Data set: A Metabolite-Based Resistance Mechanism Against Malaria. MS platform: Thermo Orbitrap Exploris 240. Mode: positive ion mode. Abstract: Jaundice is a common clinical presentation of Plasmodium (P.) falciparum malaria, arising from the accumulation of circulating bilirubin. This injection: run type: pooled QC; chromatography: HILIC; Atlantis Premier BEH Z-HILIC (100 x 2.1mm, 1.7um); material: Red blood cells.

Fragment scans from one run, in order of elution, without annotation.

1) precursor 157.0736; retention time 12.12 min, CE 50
strong (>30%): 111.0750
medium (5-30%): 84.0635 94.0483 96.0638 110.0712
weak (<5%): 83.0609

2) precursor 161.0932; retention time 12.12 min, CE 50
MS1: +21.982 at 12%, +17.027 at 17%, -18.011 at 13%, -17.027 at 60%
strong (>30%): 114.0844
medium (5-30%): 57.0338 115.0881 161.0944

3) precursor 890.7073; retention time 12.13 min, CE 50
strong (>30%): 402.3235 574.9634

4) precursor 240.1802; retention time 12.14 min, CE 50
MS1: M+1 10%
strong (>30%): 51.4868 52.5316 71.2481 73.8151 166.0282 168.0444

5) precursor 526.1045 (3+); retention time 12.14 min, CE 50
strong (>30%): 198.9923

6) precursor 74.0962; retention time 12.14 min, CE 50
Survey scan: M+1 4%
strong (>30%): 74.0963
medium (5-30%): 46.0650

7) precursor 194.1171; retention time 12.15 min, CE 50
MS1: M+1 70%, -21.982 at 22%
strong (>30%): 135.0440 194.1177
medium (5-30%): 58.0651 107.0495

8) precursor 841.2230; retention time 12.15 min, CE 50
strong (>30%): 941.7828 1042.3335 2416.4568 3585.8376

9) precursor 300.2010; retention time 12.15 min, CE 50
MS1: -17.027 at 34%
strong (>30%): 55.9421 98.9735 100.9727 122.0377 252.3005

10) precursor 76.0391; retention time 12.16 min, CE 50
strong (>30%): 76.0391

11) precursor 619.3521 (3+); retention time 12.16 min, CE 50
strong (>30%): 330.0275 456.6867

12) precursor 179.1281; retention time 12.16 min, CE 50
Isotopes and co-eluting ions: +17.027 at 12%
strong (>30%): 70.0647 84.0811 90.0556 123.9997 164.0997

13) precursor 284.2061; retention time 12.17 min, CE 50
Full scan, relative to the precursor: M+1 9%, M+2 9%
strong (>30%): 62.3935 74.9500 98.3606 165.6448 228.4248 243.4487 269.7659

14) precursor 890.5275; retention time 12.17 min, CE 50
strong (>30%): 430.5461 761.2007

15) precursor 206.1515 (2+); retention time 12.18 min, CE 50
strong (>30%): 58.0651 84.0807 206.1517
medium (5-30%): 60.0808 70.0651 85.0843 100.0885 184.1566 241.1547 338.2133
weak (<5%): 59.6687 128.1066 138.8545 148.0770

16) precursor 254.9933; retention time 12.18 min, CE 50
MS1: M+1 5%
strong (>30%): 121.0461 155.9977 164.9980 183.0099

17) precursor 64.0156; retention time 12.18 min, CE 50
strong (>30%): 40.1738 41.0624 44.3689 44.5345 49.2472 49.6174 50.2762 51.2330 53.4537 53.8703 59.6098 59.6322 61.5806 62.2871

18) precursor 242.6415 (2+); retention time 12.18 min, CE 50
strong (>30%): 58.0650 84.0807 88.0394 240.1704
medium (5-30%): 67.0542 70.0655 74.0239 94.0833 134.0452 185.1283 196.1564 242.6412 306.2190 369.2516

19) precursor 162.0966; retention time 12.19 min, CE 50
strong (>30%): 115.0880
medium (5-30%): 87.0738 98.0612 100.0770 162.0968

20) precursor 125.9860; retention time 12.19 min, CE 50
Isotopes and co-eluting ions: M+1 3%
strong (>30%): 84.9598 101.9336 108.0444

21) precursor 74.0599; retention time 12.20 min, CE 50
strong (>30%): 46.0651

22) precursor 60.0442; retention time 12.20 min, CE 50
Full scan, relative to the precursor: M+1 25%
strong (>30%): 43.0178 60.0443
weak (<5%): 42.0338

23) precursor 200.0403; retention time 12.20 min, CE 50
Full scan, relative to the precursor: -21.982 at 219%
strong (>30%): 51.8298 86.9702 174.4009 200.0414

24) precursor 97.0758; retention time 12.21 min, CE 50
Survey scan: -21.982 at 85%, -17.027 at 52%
strong (>30%): 97.0757
medium (5-30%): 77.0713 84.9016

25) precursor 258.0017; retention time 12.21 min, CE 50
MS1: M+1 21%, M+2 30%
strong (>30%): 79.5605 168.0068 222.3445 227.6797 235.9367

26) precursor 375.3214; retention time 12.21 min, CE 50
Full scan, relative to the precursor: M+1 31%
strong (>30%): 62.3848 83.6903 92.4042 94.0633 137.5399 351.7154

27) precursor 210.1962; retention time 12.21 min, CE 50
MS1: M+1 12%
strong (>30%): 53.1528 64.4287 119.0436 162.8232

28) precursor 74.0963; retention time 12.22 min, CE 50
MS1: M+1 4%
strong (>30%): 74.0964
medium (5-30%): 46.0651

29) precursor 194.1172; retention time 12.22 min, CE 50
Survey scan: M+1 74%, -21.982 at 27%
strong (>30%): 58.0653 135.0441 194.1177
medium (5-30%): 107.0492

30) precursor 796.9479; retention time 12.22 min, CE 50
strong (>30%): 1533.9124 3074.2654

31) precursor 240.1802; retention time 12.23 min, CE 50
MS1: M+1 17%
strong (>30%): 54.9676 60.6587 62.7334 70.1865 74.9103 92.3360

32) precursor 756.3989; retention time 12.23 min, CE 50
strong (>30%): 126.8057 130.1247 166.2250 179.4567 355.9149

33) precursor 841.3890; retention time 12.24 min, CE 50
strong (>30%): 795.9312

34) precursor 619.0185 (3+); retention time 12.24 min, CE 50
strong (>30%): 166.6197 247.2349 317.1808 554.5594 1094.1069

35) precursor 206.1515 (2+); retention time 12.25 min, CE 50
strong (>30%): 58.0651 84.0806 206.1519
medium (5-30%): 60.0808 70.0653 73.9162 76.5065 79.0050 170.2785 172.1425 241.1538 311.7429

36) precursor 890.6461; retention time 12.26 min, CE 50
strong (>30%): 641.0539

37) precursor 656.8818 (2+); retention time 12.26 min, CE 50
strong (>30%): 145.9372 158.9437 351.6366 772.0037

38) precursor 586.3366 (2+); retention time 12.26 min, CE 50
strong (>30%): 125.6685 129.4217 228.4173 232.1069 265.0110 274.7265 326.3000

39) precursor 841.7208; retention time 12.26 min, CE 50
strong (>30%): 515.7871 806.8391

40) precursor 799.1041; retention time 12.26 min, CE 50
strong (>30%): 84.0806 110.0713 218.0189 557.8959

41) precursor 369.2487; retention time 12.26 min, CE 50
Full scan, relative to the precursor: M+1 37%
strong (>30%): 61.5261 66.1329 146.8301 179.1662 186.3357 369.2524

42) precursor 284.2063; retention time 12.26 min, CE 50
strong (>30%): 63.0407 193.1440

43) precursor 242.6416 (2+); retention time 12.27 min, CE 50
strong (>30%): 58.0650 84.0806 88.0392 240.1700 306.2180
medium (5-30%): 67.0544 74.0236 98.0782 134.0450 153.6120 185.1288 242.6421 351.2386 369.2517

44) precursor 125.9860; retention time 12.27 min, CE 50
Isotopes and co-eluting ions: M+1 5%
strong (>30%): 84.9599 108.0448
medium (5-30%): 47.1199 104.4686

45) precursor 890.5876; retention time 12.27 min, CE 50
strong (>30%): 531.9831 557.6992

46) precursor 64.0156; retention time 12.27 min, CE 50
strong (>30%): 41.5884 42.1190 42.5059 43.3737 45.7105 47.3789 48.2099 52.5158 52.8296 54.8824 57.6349 58.5681 61.3097 62.0197

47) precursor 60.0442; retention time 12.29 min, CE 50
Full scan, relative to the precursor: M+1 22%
strong (>30%): 43.0178 60.0443
weak (<5%): 42.0337

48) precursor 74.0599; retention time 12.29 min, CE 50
strong (>30%): 46.0651
medium (5-30%): 74.0600

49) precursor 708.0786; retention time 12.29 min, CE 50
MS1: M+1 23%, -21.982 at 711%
strong (>30%): 124.9375 164.8293 222.9143 318.9430

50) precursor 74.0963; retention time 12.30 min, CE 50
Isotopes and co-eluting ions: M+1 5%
strong (>30%): 74.0964
medium (5-30%): 46.0651

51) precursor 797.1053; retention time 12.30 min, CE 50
strong (>30%): 676.1437

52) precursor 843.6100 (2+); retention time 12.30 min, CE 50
strong (>30%): 157.8170 172.7267 450.0276 524.6956 1447.3256

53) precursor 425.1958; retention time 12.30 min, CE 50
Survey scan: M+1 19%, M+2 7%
strong (>30%): 64.9322 95.0603 103.9293 127.0327 219.0695 235.0647 278.1437

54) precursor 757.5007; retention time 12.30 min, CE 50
strong (>30%): 84.0808 110.0712 171.0579 215.1526

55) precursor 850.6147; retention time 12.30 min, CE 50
strong (>30%): 110.1956 175.6178 348.4204 434.6325 783.8262

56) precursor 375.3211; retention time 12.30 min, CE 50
strong (>30%): 66.4673 70.0651 82.5300 83.4543 194.6996

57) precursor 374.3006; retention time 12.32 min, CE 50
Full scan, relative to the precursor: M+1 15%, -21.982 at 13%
strong (>30%): 63.8883 94.3940 94.5834 105.7617

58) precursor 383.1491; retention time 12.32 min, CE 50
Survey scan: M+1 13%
strong (>30%): 94.1283 108.0560 127.0325 259.9537 280.0876

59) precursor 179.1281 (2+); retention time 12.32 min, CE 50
strong (>30%): 50.8319 59.5774 73.7437 78.3108 85.5612 95.9312 185.8744 276.0213 320.0307

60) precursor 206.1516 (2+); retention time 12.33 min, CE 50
strong (>30%): 206.1518
medium (5-30%): 58.0651 58.1969 70.0651 72.3397 73.3984 84.0809 117.7376 241.1537 335.9655
